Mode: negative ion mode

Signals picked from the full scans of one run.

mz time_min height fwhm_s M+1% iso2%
232.956 1.41 1.6e1 3 - -
581.146 1.42 9.3e1 5 25 -
273.092 1.42 4.2e1 4 - -
399.960 1.42 2.4e1 3 - -
376.030 1.42 2.1e1 4 - -
705.045 1.43 7.1e1 3 - -
361.000 1.43 6.7e1 8 - -
704.041 1.44 6.5e1 4 - -
840.958 1.44 2.5e1 4 - -
135.053 1.44 1.6e1 8 - -
346.035 1.45 5.8e1 5 - -
328.059 1.45 3.6e1 8 - -
458.968 1.45 2.1e1 5 - -
801.992 1.45 4.4e1 8 - -
330.035 1.45 4.1e1 10 - -
707.024 1.45 2.9e1 4 - -
391.041 1.45 1.5e1 7 - -
705.040 1.46 1.0e2 7 39 -
338.066 1.46 8.5e1 4 - -
179.045 1.46 8.2e1 10 - -
381.991 1.46 1.7e1 3 - -
228.095 1.46 1.4e1 4 - -
288.068 1.47 1.1e2 6 - -
689.067 1.47 6.9e1 8 - -
802.998 1.47 4.7e1 6 - -
613.163 1.47 3.6e1 6 - -
422.026 1.47 3.2e1 5 - -
1012.127 1.47 3.0e1 5 - -
749.069 1.47 2.7e1 5 - -
1014.119 1.47 1.8e1 5 - -
818.980 1.47 1.5e1 8 - -
1048.085 1.47 1.4e1 5 - -
308.073 1.48 1.2e2 7 - -
637.116 1.48 7.9e1 6 - -
404.044 1.48 7.8e1 6 - -
160.006 1.48 6.5e1 9 - -
665.098 1.48 6.1e1 4 - -
764.033 1.48 4.2e1 8 - -
755.003 1.48 3.3e1 3 - -
913.251 1.48 2.6e1 6 - -
735.064 1.48 2.5e1 7 - -
611.135 1.48 1.9e1 6 - -
673.082 1.48 1.8e1 6 - -
639.106 1.48 1.6e1 3 - -
210.088 1.49 1.0e2 9 - -
689.078 1.49 7.6e1 6 - -
669.074 1.49 6.6e1 4 29 33
493.957 1.49 4.1e1 6 - -
733.065 1.49 3.9e1 6 - -
707.042 1.49 3.8e1 4 - -
177.035 1.49 2.8e1 8 - -
242.077 1.49 2.7e1 7 - -
479.954 1.49 2.2e1 2 - -
690.099 1.49 1.6e1 4 - -
1051.090 1.49 1.5e1 3 - -
361.007 1.50 7.4e1 7 - -
733.079 1.50 4.3e1 4 - -
354.065 1.50 2.9e1 4 - -
456.953 1.51 3.8e1 6 - -
969.186 1.51 8.0e1 4 43 23
191.023 1.51 4.9e1 3 - -
741.019 1.51 3.5e1 8 - -
1025.105 1.51 2.9e1 2 - -
771.017 1.51 1.5e1 5 - -
578.012 1.52 2.5e1 5 - -
390.037 1.53 8.6e1 9 - -
1022.113 1.53 2.5e1 4 - -
592.964 1.53 1.4e1 6 - -
716.021 1.54 1.8e1 2 - -
111.008 1.56 4.1e1 10 - -
191.018 1.56 3.8e1 6 - -
813.978 1.56 1.6e1 4 - -
259.016 1.57 3.0e1 4 - -
571.955 1.57 1.9e1 4 - -
427.139 1.58 2.4e1 4 - -
620.014 1.59 1.6e1 6 - -
133.050 1.60 2.5e1 7 - -
372.047 1.62 6.8e1 6 - -
835.027 1.62 5.0e1 8 - -
911.039 1.63 2.1e1 3 - -
179.996 1.63 1.4e1 8 - -
133.047 1.64 2.1e1 3 - -
196.953 1.64 1.8e1 3 - -
450.055 1.64 1.8e1 3 - -
266.897 1.65 2.7e1 7 - -
511.993 1.66 5.9e1 10 - -
680.910 1.66 1.5e1 6 - -
361.033 1.67 8.9e1 11 - -
739.049 1.67 5.3e1 6 27 -
456.943 1.67 2.9e1 6 - -
525.017 1.67 2.8e1 6 - -
428.945 1.67 1.9e1 7 - -
611.144 1.67 1.5e1 5 - -
769.968 1.68 5.4e1 7 - -
274.990 1.68 5.2e1 10 - -
759.004 1.68 4.8e1 5 - -
266.891 1.68 2.7e1 5 - -
259.012 1.69 6.4e1 10 - -
161.985 1.69 4.6e1 7 - -
195.964 1.69 1.7e1 6 - -
248.853 1.70 3.5e1 4 - -
115.003 1.70 2.7e1 13 - -
717.056 1.70 2.1e1 4 - -
152.895 1.70 1.6e1 8 - -
116.017 1.70 1.4e1 7 - -
770.996 1.71 2.4e1 4 - -
493.946 1.72 3.1e1 5 - -
769.070 1.73 1.9e1 5 - -
610.926 1.73 1.5e1 4 - -
787.029 1.73 3.7e1 10 - -
128.034 1.74 7.2e1 10 - -
452.040 1.74 3.4e1 3 - -
913.265 1.76 8.7e1 4 35 -
620.008 1.76 1.8e1 4 - -
500.091 1.77 2.4e1 4 - -
631.172 1.78 4.3e1 2 - -
665.215 1.79 1.4e1 3 - -
170.046 1.81 1.4e1 4 - -
1045.322 1.82 5.3e1 3 50 -
188.056 1.83 4.1e1 6 - -
102.055 1.83 1.6e1 2 - -
713.194 1.83 1.7e1 2 - -
515.154 1.83 1.7e1 4 - -
330.119 1.84 9.1e1 2 - -
422.019 1.84 2.0e1 5 - -
1177.360 1.85 2.1e1 3 - -
267.059 1.86 1.6e1 5 - -
861.187 1.87 1.9e1 4 - -
579.017 1.87 1.6e1 5 - -
765.223 1.88 8.0e1 3 41 -
272.089 1.88 2.7e1 5 - -
635.104 1.89 4.3e1 3 - -
318.073 1.89 6.3e1 3 - -
481.060 1.89 5.6e1 4 - -
180.063 1.89 3.7e1 6 - -
747.060 1.89 1.9e1 4 - -
306.077 1.90 1.0e2 10 - -
137.007 1.90 4.9e1 20 - -
669.199 1.90 4.2e1 4 - -
117.019 1.90 1.7e1 5 - -
172.952 1.90 1.5e1 5 - -
636.080 1.90 1.4e1 5 - -
326.112 1.91 4.5e1 4 - -
404.066 1.92 9.6e1 5 17 -
309.116 1.92 2.8e1 3 - -
404.071 1.93 8.2e1 3 19 -
179.049 1.93 1.7e1 3 - -
340.104 1.95 1.5e1 6 - -
646.180 1.98 4.6e1 3 - -
130.085 1.98 3.6e1 4 - -
388.041 2.00 4.6e1 7 - -
306.072 2.00 4.0e1 6 - -
548.975 2.00 3.7e1 5 - -
559.191 2.00 2.5e1 7 - -
634.072 2.00 1.9e1 4 - -
386.055 2.00 1.1e2 3 - -
548.967 2.00 4.4e1 4 - -
179.053 2.00 1.4e1 6 - -
483.117 2.01 3.1e1 6 - -
565.046 2.02 2.9e1 6 - -
133.051 2.04 3.0e1 4 - -
360.024 2.04 1.9e1 4 - -
306.077 2.05 4.9e1 6 - -
282.083 2.05 4.1e1 3 - -
116.929 2.05 2.8e1 14 - -
272.084 2.06 1.4e1 5 - -
341.107 2.08 4.7e1 5 - -
369.135 2.09 4.6e1 3 - -
116.926 2.10 2.1e1 7 - -
612.141 2.11 3.9e1 4 - -
1324.428 2.11 3.7e1 3 - -
402.054 2.11 8.7e1 3 15 -
565.040 2.12 2.8e1 7 - -
438.029 2.12 2.0e1 3 - -
392.013 2.13 5.5e1 3 - -
341.103 2.13 4.1e1 5 - -
161.042 2.13 1.9e1 4 - -
516.987 2.15 3.5e1 3 - -
777.223 2.15 2.2e1 10 50 -
303.069 2.16 1.7e1 3 - -
471.956 2.16 1.8e1 4 - -
804.025 2.16 1.6e1 3 - -
466.065 2.16 1.6e1 3 - -
248.847 2.17 7.4e1 3 - -
794.015 2.17 6.7e1 5 - -
522.923 2.17 3.6e1 4 - -
809.001 2.17 2.8e1 4 - -
1116.218 2.18 8.6e1 3 - -
797.016 2.18 4.6e1 4 - -
1182.057 2.19 9.9e1 9 - -
1170.056 2.19 7.9e1 11 - -
787.033 2.19 5.9e1 4 - -
1179.071 2.19 5.6e1 3 - -
635.949 2.19 4.2e1 4 - -
865.013 2.19 3.6e1 4 - -
1177.052 2.20 8.4e1 6 - -
897.961 2.20 5.2e1 6 86 -
1177.063 2.21 1.1e2 6 - -
1180.066 2.21 1.1e2 4 - -
1184.042 2.21 6.3e1 2 - -
1169.067 2.21 6.2e1 8 - -
1292.259 2.21 4.6e1 5 - -
843.065 2.21 2.8e1 3 - -
376.049 2.22 1.0e2 11 - -
879.952 2.22 6.2e1 3 - -
1516.137 2.22 3.5e1 6 - -
1135.172 2.22 6.9e1 7 64 -
1140.133 2.22 5.3e1 9 - -
1548.127 2.22 4.8e1 4 - -
1531.137 2.22 3.4e1 2 - -
777.064 2.22 2.3e1 4 - -
1545.115 2.23 1.0e2 8 - -
260.017 2.23 8.7e1 7 - -
1251.005 2.23 8.1e1 5 - -
863.007 2.23 7.8e1 8 - -
694.006 2.23 7.7e1 5 - -
1253.027 2.23 7.5e1 4 82 -
1281.098 2.23 6.3e1 4 - -
1202.103 2.23 5.3e1 3 - -
128.933 2.23 4.2e1 6 - -
322.962 2.23 3.5e1 6 - -
1238.060 2.23 3.4e1 3 - -
1999.133 2.23 3.2e1 2 - -
1704.033 2.23 3.1e1 5 - -
1217.137 2.23 3.1e1 3 - -
1917.190 2.23 3.1e1 6 - -
1597.131 2.23 2.0e1 4 - -
987.104 2.24 1.1e2 5 - -
1651.104 2.24 1.0e2 5 90 -
276.989 2.24 7.4e1 8 - -
1547.098 2.24 7.1e1 4 - -
1515.148 2.24 6.3e1 6 - -
566.061 2.24 6.3e1 4 - -
611.912 2.24 5.7e1 4 - -
1572.658 2.24 5.1e1 5 269 -
243.003 2.24 5.1e1 6 - -
178.986 2.24 4.6e1 4 - -
1799.141 2.24 4.2e1 3 - -
1236.055 2.24 4.2e1 6 - -
292.989 2.24 4.2e1 5 - -
1758.165 2.24 3.9e1 3 106 -
1719.187 2.24 3.9e1 3 - -
1424.587 2.24 3.8e1 5 116 -
289.950 2.24 3.8e1 5 - -
1839.647 2.24 3.4e1 3 - -
1595.116 2.24 3.1e1 5 - -
1718.659 2.24 3.1e1 4 - -
1386.633 2.24 3.1e1 3 - -
1529.192 2.24 2.3e1 3 - -
1598.613 2.24 1.9e1 3 - -
1826.133 2.24 1.9e1 3 - -
293.094 2.24 1.9e1 5 - -
1215.119 2.25 6.9e1 4 - -
566.069 2.25 6.7e1 6 - -
1624.072 2.25 6.7e1 5 95 89
1946.180 2.25 6.1e1 3 - -
1038.174 2.25 5.8e1 5 - -
1122.166 2.25 5.7e1 7 - -
176.001 2.25 5.7e1 8 - -
1866.225 2.25 5.0e1 3 - -
1652.627 2.25 4.5e1 3 237 -
1734.155 2.25 4.3e1 3 79 -
101.026 2.25 4.1e1 7 - -
1611.126 2.25 4.0e1 5 111 -
1918.167 2.25 3.8e1 4 - -
922.037 2.25 3.7e1 5 - -
1799.644 2.25 3.7e1 4 - -
1920.128 2.25 3.5e1 6 - -
1798.668 2.25 3.4e1 3 - -
1067.066 2.25 3.3e1 4 - -
1531.650 2.25 3.1e1 3 90 -
321.958 2.25 2.7e1 3 - -
293.087 2.25 2.6e1 5 - -
1394.148 2.25 2.5e1 4 - -
115.024 2.25 2.5e1 7 - -
1881.210 2.25 2.4e1 4 - -
1544.105 2.26 1.0e2 7 - -
470.009 2.26 8.1e1 6 - -
145.050 2.26 5.9e1 8 - -
1425.120 2.26 5.1e1 4 - -
1944.207 2.26 4.7e1 3 - -
842.070 2.26 4.4e1 7 - -
1573.629 2.26 4.2e1 4 179 -
1588.167 2.26 4.2e1 4 - -
163.059 2.26 3.8e1 6 - -
1386.091 2.26 3.7e1 5 - -
1613.660 2.26 3.4e1 2 - -
1760.164 2.26 3.4e1 4 - -
1039.197 2.26 2.1e1 6 - -
1252.022 2.27 9.8e1 6 - -
1546.111 2.27 9.8e1 7 81 -
242.005 2.27 5.2e1 3 - -
583.041 2.27 4.6e1 5 - -
191.995 2.27 3.6e1 8 - -
1517.153 2.27 3.4e1 5 - -
830.033 2.27 2.9e1 5 - -
1544.128 2.27 9.2e1 4 - -
1157.100 2.27 6.2e1 9 106 -
1670.118 2.27 2.5e1 6 - -
1267.098 2.27 2.4e1 9 - -
621.897 2.27 2.2e1 4 - -
1140.116 2.28 4.9e1 4 - -
163.063 2.28 4.8e1 6 - -
1763.223 2.28 3.6e1 3 - -
489.963 2.28 3.5e1 8 - -
191.999 2.28 2.9e1 7 - -
1180.060 2.29 1.1e2 6 73 -
895.967 2.29 1.1e2 10 - -
1143.102 2.29 6.9e1 10 - -
1183.056 2.29 5.8e1 9 - -
1762.276 2.29 4.6e1 3 - -
1292.246 2.29 4.4e1 3 - -
1185.049 2.29 3.5e1 8 - -
346.810 2.29 3.3e1 4 - -
1178.062 2.30 9.3e1 7 58 -
1184.063 2.30 7.1e1 6 - -
796.998 2.30 3.0e1 3 - -
101.021 2.30 2.1e1 4 - -
896.976 2.31 1.1e2 10 - -
1286.187 2.31 8.5e1 4 - -
794.004 2.31 6.2e1 3 44 -
720.050 2.31 5.5e1 4 - -
1144.088 2.31 5.3e1 7 - -
787.041 2.31 4.4e1 6 - -
898.967 2.31 3.6e1 4 - -
796.009 2.32 8.6e1 9 - -
635.957 2.32 3.6e1 3 - -
1016.178 2.32 3.4e1 2 - -
522.927 2.32 3.3e1 6 - -
808.013 2.32 1.6e1 3 - -
803.014 2.33 5.6e1 3 - -
147.065 2.33 3.6e1 3 - -
689.096 2.33 2.4e1 4 - -
537.110 2.33 7.0e1 5 - -
248.846 2.33 6.8e1 5 - -
345.911 2.33 4.2e1 6 - -
555.991 2.33 3.6e1 5 - -
1072.194 2.33 2.1e1 4 - -
209.895 2.33 1.7e1 5 - -
358.028 2.34 2.4e1 5 - -
344.996 2.34 2.1e1 5 - -
152.897 2.35 3.2e1 4 - -
419.093 2.36 7.9e1 5 - -
643.115 2.36 4.5e1 8 - -
466.975 2.36 2.4e1 4 - -
420.082 2.38 6.7e1 4 - -
890.029 2.38 4.6e1 5 - -
875.103 2.38 2.9e1 5 - -
400.076 2.38 1.1e2 4 - -
875.082 2.38 5.9e1 4 - -
562.990 2.38 5.1e1 3 - -
650.010 2.38 5.1e1 3 - -
481.055 2.38 3.0e1 4 - -
180.068 2.39 5.7e1 2 - -
742.046 2.39 4.9e1 3 - -
323.987 2.39 3.6e1 3 - -
150.033 2.39 1.7e1 4 - -
225.061 2.40 8.7e1 4 - -
368.980 2.40 3.2e1 2 - -
784.066 2.40 2.3e1 4 - -
119.048 2.41 5.7e1 4 - -
374.934 2.41 3.5e1 3 - -
367.067 2.42 5.1e1 3 - -
179.039 2.42 4.8e1 3 - -
509.055 2.42 4.2e1 4 - -
191.034 2.43 4.4e1 3 - -
103.056 2.43 1.7e1 2 - -
611.139 2.44 4.7e1 11 - -
698.094 2.44 2.2e1 5 - -
491.990 2.44 1.7e1 4 - -
137.009 2.45 5.2e1 22 - -
161.043 2.45 4.8e1 4 - -
101.024 2.45 3.1e1 4 - -
116.929 2.45 2.6e1 15 - -
113.025 2.45 1.9e1 6 - -
582.041 2.45 1.9e1 4 - -
401.991 2.46 5.7e1 4 - -
453.959 2.46 2.3e1 3 - -
375.047 2.47 3.8e1 3 - -
477.020 2.51 5.1e1 4 - -
747.021 2.52 6.3e1 2 - -
819.045 2.52 2.4e1 3 - -
833.021 2.52 1.6e1 4 - -
479.042 2.53 8.9e1 8 - -
152.898 2.53 3.3e1 4 - -
801.054 2.53 2.8e1 4 - -
226.879 2.54 1.8e1 5 - -
475.986 2.54 1.4e1 5 - -
1245.076 2.55 2.9e1 5 - -
1239.042 2.55 2.7e1 4 - -
872.975 2.55 2.1e1 5 - -
290.984 2.55 7.9e1 4 - -
556.909 2.55 5.3e1 6 - -
1124.150 2.55 2.8e1 4 - -
407.491 2.55 2.7e1 3 - -
179.882 2.55 2.4e1 4 - -
786.019 2.56 1.1e2 5 44 40
405.591 2.56 7.2e1 4 - -
1282.021 2.56 6.7e1 4 47 -
963.951 2.56 6.3e1 4 - -
